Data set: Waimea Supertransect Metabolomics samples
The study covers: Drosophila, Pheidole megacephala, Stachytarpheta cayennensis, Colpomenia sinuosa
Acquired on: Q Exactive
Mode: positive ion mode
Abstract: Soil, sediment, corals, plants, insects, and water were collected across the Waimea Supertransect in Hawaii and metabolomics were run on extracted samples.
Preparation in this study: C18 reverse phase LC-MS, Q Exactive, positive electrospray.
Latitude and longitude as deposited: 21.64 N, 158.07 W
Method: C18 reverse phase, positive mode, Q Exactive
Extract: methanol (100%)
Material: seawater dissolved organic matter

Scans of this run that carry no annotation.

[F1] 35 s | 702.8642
#1 90.977 : 37
#2 158.964 : 49
#3 226.952 : 100
#4 294.938 : 5
#5 362.927 : 19
#6 430.915 : 5

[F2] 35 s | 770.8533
#1 90.977 : 32
#2 158.964 : 40
#3 226.952 : 100
#4 362.927 : 20
#5 430.913 : 10

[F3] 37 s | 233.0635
#1 84.045 : 4
#2 84.081 : 3
#3 86.097 : 3
#4 88.076 : 4
#5 93.071 : 4
#6 98.061 : 3
#7 100.077 : 4
#8 101.080 : 2
#9 111.045 : 3
#10 114.055 : 4
#11 126.055 : 2
#12 128.071 : 2
#13 129.004 : 5
#14 139.087 : 3
#15 140.070 : 2
#16 146.081 : 4
#17 147.014 : 5
#18 148.076 : 4
#19 156.066 : 2
#20 162.091 : 2
#21 174.091 : 3
#22 175.079 : 2
#23 188.108 : 4
#24 201.038 : 5
#25 201.124 : 4
#26 215.119 : 6
#27 216.103 : 3
#28 233.064 : 100

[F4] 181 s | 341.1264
#1 119.086 : 42
#2 123.081 : 39
#3 135.081 : 47
#4 147.081 : 41
#5 159.081 : 41
#6 161.096 : 51
#7 173.096 : 48
#8 175.076 : 54
#9 189.092 : 63
#10 203.107 : 53
#11 205.087 : 39
#12 213.092 : 43
#13 217.085 : 72
#14 231.101 : 78
#15 233.118 : 43
#16 245.081 : 39
#17 259.097 : 74
#18 277.110 : 97
#19 287.093 : 40
#20 295.127 : 52
#21 305.104 : 89
#22 305.141 : 39
#23 306.100 : 52
#24 306.137 : 41
#25 323.119 : 100
#26 324.111 : 69
#27 324.147 : 63
#28 341.124 : 66

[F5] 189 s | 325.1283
#1 103.039 : 34
#2 119.086 : 42
#3 121.065 : 28
#4 124.076 : 40
#5 127.076 : 38
#6 133.101 : 35
#7 145.101 : 44
#8 157.086 : 37
#9 157.101 : 33
#10 159.081 : 32
#11 161.096 : 32
#12 173.096 : 53
#13 187.112 : 35
#14 201.092 : 47
#15 215.107 : 48
#16 219.100 : 46
#17 233.117 : 56
#18 243.101 : 50
#19 247.093 : 36
#20 261.111 : 50
#21 262.108 : 35
#22 279.128 : 43
#23 289.109 : 43
#24 289.140 : 35
#25 307.125 : 83
#26 308.113 : 42
#27 308.151 : 32
#28 325.132 : 100

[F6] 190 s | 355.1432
#1 89.060 : 53
#2 109.065 : 46
#3 133.086 : 36
#4 145.101 : 42
#5 147.080 : 45
#6 157.101 : 41
#7 161.097 : 35
#8 173.096 : 46
#9 175.112 : 39
#10 177.091 : 37
#11 185.096 : 48
#12 203.107 : 63
#13 213.092 : 37
#14 217.086 : 49
#15 217.122 : 40
#16 219.102 : 40
#17 227.107 : 56
#18 229.122 : 38
#19 231.101 : 58
#20 245.118 : 65
#21 273.113 : 78
#22 273.149 : 37
#23 291.124 : 77
#24 301.107 : 44
#25 319.119 : 78
#26 320.116 : 57
#27 337.128 : 100
#28 338.126 : 56

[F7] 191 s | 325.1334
#1 81.070 : 36
#2 91.055 : 33
#3 93.071 : 32
#4 99.045 : 34
#5 107.086 : 32
#6 109.065 : 39
#7 119.086 : 45
#8 133.102 : 43
#9 145.101 : 34
#10 159.081 : 42
#11 159.117 : 39
#12 161.096 : 43
#13 173.096 : 58
#14 191.107 : 34
#15 201.091 : 45
#16 215.107 : 46
#17 217.123 : 34
#18 219.101 : 37
#19 233.115 : 45
#20 243.101 : 50
#21 261.114 : 79
#22 279.124 : 55
#23 289.109 : 48
#24 289.142 : 43
#25 307.123 : 82
#26 308.113 : 33
#27 308.152 : 31
#28 325.131 : 100

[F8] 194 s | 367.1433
#1 105.070 : 28
#2 109.065 : 26
#3 145.101 : 29
#4 157.101 : 33
#5 173.096 : 32
#6 187.112 : 27
#7 189.091 : 26
#8 199.112 : 25
#9 201.091 : 28
#10 211.113 : 24
#11 215.107 : 42
#12 229.122 : 29
#13 239.107 : 27
#14 243.102 : 25
#15 246.113 : 30
#16 257.116 : 42
#17 261.114 : 28
#18 275.129 : 28
#19 285.113 : 45
#20 303.125 : 58
#21 317.112 : 26
#22 321.137 : 41
#23 331.119 : 46
#24 331.156 : 26
#25 335.123 : 33
#26 349.133 : 70
#27 350.126 : 32
#28 367.141 : 100

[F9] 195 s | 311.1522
#1 83.061 : 68
#2 105.070 : 41
#3 119.086 : 39
#4 135.081 : 33
#5 138.092 : 36
#6 145.101 : 41
#7 147.080 : 34
#8 149.096 : 40
#9 173.096 : 41
#10 175.112 : 39
#11 177.091 : 43
#12 187.076 : 33
#13 187.112 : 53
#14 201.092 : 36
#15 205.123 : 35
#16 219.101 : 57
#17 229.123 : 35
#18 233.080 : 32
#19 233.116 : 36
#20 247.095 : 53
#21 247.134 : 38
#22 265.106 : 39
#23 265.155 : 37
#24 275.129 : 50
#25 293.104 : 39
#26 293.143 : 46
#27 294.133 : 100
#28 311.149 : 73

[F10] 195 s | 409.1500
#1 95.050 : 20
#2 109.066 : 16
#3 145.102 : 16
#4 183.118 : 16
#5 185.098 : 17
#6 197.097 : 18
#7 211.113 : 17
#8 213.093 : 16
#9 225.129 : 16
#10 229.124 : 20
#11 239.108 : 20
#12 243.103 : 17
#13 253.124 : 19
#14 255.139 : 18
#15 257.119 : 20
#16 271.134 : 21
#17 281.118 : 18
#18 285.115 : 18
#19 299.130 : 26
#20 327.123 : 28
#21 331.122 : 17
#22 345.133 : 41
#23 355.122 : 17
#24 363.146 : 24
#25 373.126 : 27
#26 373.168 : 17
#27 391.140 : 47
#28 409.148 : 100

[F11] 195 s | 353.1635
#1 107.086 : 29
#2 157.101 : 36
#3 159.080 : 28
#4 171.117 : 30
#5 173.097 : 32
#6 187.111 : 29
#7 199.112 : 31
#8 201.091 : 38
#9 215.107 : 43
#10 229.085 : 33
#11 229.121 : 36
#12 243.101 : 40
#13 243.138 : 47
#14 245.116 : 33
#15 247.095 : 28
#16 261.111 : 30
#17 271.100 : 33
#18 271.132 : 52
#19 289.108 : 40
#20 289.144 : 75
#21 299.129 : 30
#22 307.119 : 41
#23 317.103 : 32
#24 317.140 : 52
#25 335.113 : 60
#26 335.151 : 56
#27 336.147 : 45
#28 353.163 : 100

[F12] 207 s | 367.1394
#1 131.085 : 45
#2 135.081 : 46
#3 145.101 : 58
#4 157.102 : 61
#5 171.117 : 55
#6 173.097 : 47
#7 187.112 : 49
#8 191.107 : 49
#9 201.091 : 50
#10 211.112 : 45
#11 215.107 : 69
#12 229.123 : 64
#13 243.103 : 56
#14 243.139 : 45
#15 257.118 : 80
#16 259.134 : 46
#17 275.129 : 62
#18 285.115 : 66
#19 285.146 : 61
#20 289.109 : 46
#21 303.124 : 92
#22 303.160 : 58
#23 313.144 : 48
#24 321.135 : 66
#25 331.118 : 100
#26 331.155 : 73
#27 349.126 : 99
#28 349.168 : 58

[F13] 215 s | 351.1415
#1 93.070 : 31
#2 95.050 : 25
#3 105.070 : 25
#4 107.086 : 26
#5 109.065 : 29
#6 145.101 : 29
#7 157.102 : 37
#8 159.117 : 32
#9 171.117 : 30
#10 173.096 : 26
#11 175.112 : 27
#12 187.112 : 31
#13 217.122 : 29
#14 227.108 : 28
#15 241.123 : 30
#16 243.138 : 26
#17 245.117 : 33
#18 259.133 : 30
#19 269.119 : 29
#20 269.153 : 28
#21 287.129 : 53
#22 287.165 : 31
#23 305.139 : 37
#24 315.124 : 42
#25 315.161 : 37
#26 333.135 : 54
#27 333.172 : 43
#28 351.143 : 100

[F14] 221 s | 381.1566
#1 105.070 : 40
#2 107.086 : 47
#3 133.102 : 49
#4 145.101 : 49
#5 157.102 : 50
#6 173.097 : 43
#7 187.112 : 40
#8 211.112 : 50
#9 213.128 : 47
#10 215.107 : 58
#11 225.128 : 43
#12 229.122 : 63
#13 243.102 : 43
#14 243.139 : 52
#15 257.118 : 57
#16 271.133 : 88
#17 289.144 : 62
#18 299.128 : 74
#19 299.165 : 50
#20 303.123 : 43
#21 317.139 : 90
#22 317.176 : 57
#23 327.161 : 43
#24 335.149 : 59
#25 345.134 : 89
#26 345.172 : 67
#27 363.140 : 100
#28 363.186 : 56

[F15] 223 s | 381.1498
#1 107.086 : 50
#2 145.101 : 33
#3 157.101 : 36
#4 159.117 : 34
#5 169.102 : 33
#6 171.117 : 38
#7 173.096 : 36
#8 201.128 : 33
#9 215.107 : 42
#10 229.123 : 46
#11 243.101 : 35
#12 243.140 : 35
#13 257.117 : 42
#14 271.133 : 48
#15 285.113 : 32
#16 289.145 : 40
#17 299.129 : 62
#18 299.165 : 52
#19 303.124 : 45
#20 317.139 : 76
#21 317.176 : 42
#22 335.149 : 44
#23 345.137 : 42
#24 345.170 : 53
#25 363.141 : 72
#26 363.185 : 38
#27 364.144 : 38
#28 381.148 : 100

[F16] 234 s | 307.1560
#1 105.070 : 8
#2 109.066 : 6
#3 119.086 : 9
#4 121.065 : 10
#5 121.102 : 6
#6 123.081 : 7
#7 131.086 : 7
#8 133.101 : 7
#9 145.101 : 11
#10 149.096 : 6
#11 152.071 : 8
#12 157.101 : 8
#13 159.081 : 6
#14 159.117 : 8
#15 173.132 : 6
#16 187.112 : 10
#17 201.091 : 6
#18 201.128 : 9
#19 215.107 : 7
#20 229.122 : 8
#21 243.138 : 13
#22 261.149 : 11
#23 271.133 : 8
#24 271.169 : 7
#25 289.107 : 6
#26 289.143 : 17
#27 289.180 : 9
#28 307.152 : 100

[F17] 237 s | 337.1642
#1 93.071 : 22
#2 107.086 : 24
#3 119.086 : 23
#4 133.102 : 25
#5 143.086 : 20
#6 145.101 : 27
#7 149.097 : 19
#8 157.102 : 26
#9 159.118 : 25
#10 161.097 : 22
#11 171.117 : 23
#12 173.096 : 26
#13 175.112 : 23
#14 185.133 : 20
#15 191.106 : 21
#16 217.122 : 20
#17 231.137 : 26
#18 245.154 : 25
#19 255.138 : 26
#20 259.134 : 23
#21 273.149 : 50
#22 277.117 : 20
#23 291.160 : 29
#24 301.144 : 31
#25 301.182 : 22
#26 319.154 : 59
#27 319.192 : 36
#28 337.163 : 100

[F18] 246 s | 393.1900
#1 81.071 : 48
#2 93.070 : 50
#3 95.086 : 39
#4 99.045 : 42
#5 105.071 : 39
#6 107.086 : 50
#7 119.086 : 50
#8 121.101 : 48
#9 129.019 : 45
#10 133.102 : 43
#11 135.081 : 43
#12 149.097 : 48
#13 157.102 : 39
#14 159.081 : 39
#15 187.112 : 38
#16 189.092 : 36
#17 197.133 : 37
#18 199.112 : 39
#19 227.107 : 36
#20 241.123 : 42
#21 255.139 : 44
#22 269.154 : 51
#23 311.166 : 43
#24 315.160 : 42
#25 329.175 : 67
#26 357.171 : 44
#27 375.180 : 69
#28 393.190 : 100

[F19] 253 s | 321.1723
#1 81.071 : 18
#2 93.070 : 22
#3 95.086 : 20
#4 107.086 : 26
#5 109.065 : 21
#6 119.086 : 24
#7 121.102 : 19
#8 131.086 : 23
#9 133.101 : 29
#10 135.080 : 24
#11 143.086 : 27
#12 145.101 : 27
#13 149.096 : 20
#14 157.101 : 21
#15 159.117 : 25
#16 161.096 : 36
#17 171.118 : 23
#18 173.097 : 20
#19 173.133 : 22
#20 201.128 : 20
#21 229.122 : 24
#22 243.138 : 25
#23 257.154 : 41
#24 261.148 : 22
#25 275.165 : 30
#26 285.149 : 33
#27 303.160 : 50
#28 321.169 : 100

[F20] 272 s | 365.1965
#1 81.071 : 30
#2 85.066 : 22
#3 93.070 : 41
#4 95.050 : 19
#5 95.086 : 29
#6 105.070 : 28
#7 107.086 : 31
#8 119.086 : 27
#9 121.102 : 24
#10 123.081 : 28
#11 133.102 : 22
#12 135.081 : 22
#13 145.102 : 23
#14 157.101 : 28
#15 159.117 : 26
#16 161.097 : 19
#17 171.117 : 25
#18 173.133 : 20
#19 185.133 : 21
#20 199.112 : 21
#21 201.128 : 22
#22 213.128 : 22
#23 259.170 : 20
#24 269.154 : 22
#25 301.177 : 32
#26 329.175 : 30
#27 347.185 : 44
#28 365.194 : 100

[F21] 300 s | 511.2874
#1 81.071 : 7
#2 85.066 : 6
#3 93.070 : 12
#4 95.086 : 9
#5 97.065 : 5
#6 99.045 : 5
#7 105.070 : 9
#8 107.086 : 10
#9 109.065 : 6
#10 119.086 : 9
#11 121.102 : 9
#12 123.044 : 5
#13 131.086 : 7
#14 133.102 : 8
#15 137.096 : 6
#16 147.080 : 8
#17 149.097 : 11
#18 161.133 : 7
#19 183.117 : 4
#20 189.129 : 6
#21 229.122 : 4
#22 235.133 : 5
#23 241.144 : 8
#24 253.143 : 8
#25 284.174 : 5
#26 350.724 : 4
#27 493.285 : 6
#28 511.292 : 100

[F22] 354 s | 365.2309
#1 81.071 : 6
#2 93.071 : 7
#3 105.071 : 6
#4 107.086 : 12
#5 109.066 : 10
#6 109.102 : 7
#7 119.086 : 10
#8 121.102 : 6
#9 123.082 : 6
#10 131.086 : 6
#11 133.102 : 11
#12 155.018 : 5
#13 205.159 : 6
#14 256.957 : 6
#15 320.133 : 8
#16 329.174 : 13
#17 365.230 : 100

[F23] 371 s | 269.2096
#1 81.071 : 9
#2 83.086 : 7
#3 93.070 : 7
#4 95.086 : 6
#5 107.086 : 3
#6 109.102 : 11
#7 121.102 : 5
#8 123.117 : 7
#9 133.101 : 7
#10 145.102 : 3
#11 151.112 : 6
#12 251.180 : 3
#13 269.213 : 100

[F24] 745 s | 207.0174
#1 83.061 : 5
#2 95.061 : 5
#3 115.964 : 100
#4 116.972 : 6
#5 124.087 : 5
#6 133.975 : 13
#7 137.082 : 20
#8 148.087 : 5
#9 156.991 : 5
#10 161.083 : 5
#11 164.119 : 4
#12 165.114 : 12
#13 165.991 : 9
#14 179.093 : 10
#15 184.002 : 7

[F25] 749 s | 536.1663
#1 91.058 : 10
#2 149.045 : 22
#3 167.056 : 23
#4 221.085 : 5
#5 223.064 : 5
#6 225.043 : 6
#7 239.095 : 7
#8 281.051 : 20
#9 283.031 : 9
#10 299.062 : 100
#11 344.977 : 17
#12 359.029 : 8
#13 415.037 : 14
#14 503.109 : 5

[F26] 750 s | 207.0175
#1 95.061 : 4
#2 115.965 : 100
#3 116.972 : 6
#4 133.975 : 14
#5 137.082 : 16
#6 156.991 : 6
#7 161.082 : 5
#8 165.114 : 9
#9 165.991 : 11
#10 179.093 : 8
#11 184.002 : 7

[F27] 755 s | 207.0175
#1 115.964 : 100
#2 116.972 : 6
#3 133.975 : 14
#4 137.082 : 16
#5 156.991 : 5
#6 165.114 : 7
#7 165.991 : 9
#8 179.093 : 6
#9 184.002 : 6

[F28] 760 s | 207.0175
#1 115.965 : 100
#2 116.972 : 6
#3 133.975 : 15
#4 137.082 : 13
#5 156.991 : 5
#6 165.114 : 7
#7 165.991 : 11
#8 179.093 : 5
#9 184.002 : 7

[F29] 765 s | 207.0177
#1 115.964 : 100
#2 116.972 : 5
#3 133.975 : 13
#4 137.082 : 11
#5 156.991 : 4
#6 165.114 : 6
#7 165.991 : 9
#8 179.093 : 5
#9 184.002 : 6

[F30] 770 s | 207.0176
#1 95.061 : 4
#2 115.964 : 100
#3 116.972 : 6
#4 133.975 : 14
#5 137.082 : 12
#6 156.991 : 5
#7 161.082 : 4
#8 165.113 : 4
#9 165.991 : 11
#10 179.093 : 6
#11 184.002 : 7

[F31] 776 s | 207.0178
#1 115.965 : 100
#2 116.972 : 5
#3 133.975 : 13
#4 137.082 : 13
#5 156.991 : 5
#6 165.991 : 12
#7 179.093 : 5
#8 184.002 : 7

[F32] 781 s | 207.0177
#1 115.965 : 100
#2 116.972 : 6
#3 133.975 : 14
#4 137.082 : 14
#5 156.991 : 4
#6 165.113 : 4
#7 165.991 : 10
#8 179.093 : 6
#9 184.002 : 7

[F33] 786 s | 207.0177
#1 115.965 : 100
#2 116.972 : 5
#3 133.975 : 13
#4 137.082 : 14
#5 156.991 : 5
#6 165.113 : 5
#7 165.991 : 11
#8 179.093 : 6
#9 184.002 : 7

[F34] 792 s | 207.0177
#1 95.061 : 5
#2 115.965 : 100
#3 116.972 : 6
#4 133.975 : 15
#5 137.082 : 16
#6 165.114 : 5
#7 165.991 : 10
#8 179.093 : 6
#9 184.002 : 7

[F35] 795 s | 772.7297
#1 210.186 : 100
#2 227.212 : 27
#3 474.430 : 7
#4 491.458 : 17

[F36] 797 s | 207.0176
#1 95.061 : 5
#2 115.965 : 100
#3 116.972 : 6
#4 124.087 : 5
#5 133.975 : 12
#6 137.082 : 17
#7 148.086 : 4
#8 156.991 : 6
#9 161.083 : 4
#10 165.077 : 4
#11 165.114 : 13
#12 165.991 : 11
#13 179.093 : 6
#14 184.002 : 8

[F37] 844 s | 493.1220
#1 232.075 : 6
#2 233.080 : 8
#3 246.092 : 6
#4 247.096 : 9
#5 248.103 : 5
#6 261.111 : 4
#7 289.141 : 5
#8 357.147 : 5
#9 406.124 : 11
#10 411.130 : 10
#11 424.136 : 14
#12 428.140 : 14
#13 429.142 : 100
#14 446.151 : 9
#15 447.154 : 44
#16 452.158 : 12

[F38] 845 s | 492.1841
#1 191.037 : 7
#2 193.016 : 5
#3 203.037 : 4
#4 205.052 : 7
#5 207.032 : 5
#6 218.060 : 12
#7 219.068 : 7
#8 231.068 : 4
#9 232.076 : 19
#10 233.083 : 8
#11 246.092 : 15
#12 247.099 : 7
#13 260.107 : 7
#14 286.989 : 5
#15 288.138 : 6
#16 311.025 : 10
#17 348.184 : 5
#18 405.123 : 9
#19 410.128 : 11
#20 423.135 : 22
#21 428.140 : 100
#22 446.151 : 51
#23 451.156 : 10

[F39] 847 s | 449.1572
#1 84.961 : 6
#2 91.055 : 7
#3 203.052 : 5
#4 218.911 : 6
#5 232.928 : 21
#6 236.921 : 10
#7 248.902 : 8
#8 250.940 : 9
#9 283.116 : 4
#10 338.804 : 10
#11 363.074 : 6
#12 365.081 : 5
#13 381.082 : 16
#14 383.098 : 35
#15 385.114 : 8
#16 403.124 : 81
#17 408.131 : 17
#18 421.135 : 48
#19 426.140 : 100
#20 444.152 : 17
#21 449.154 : 8
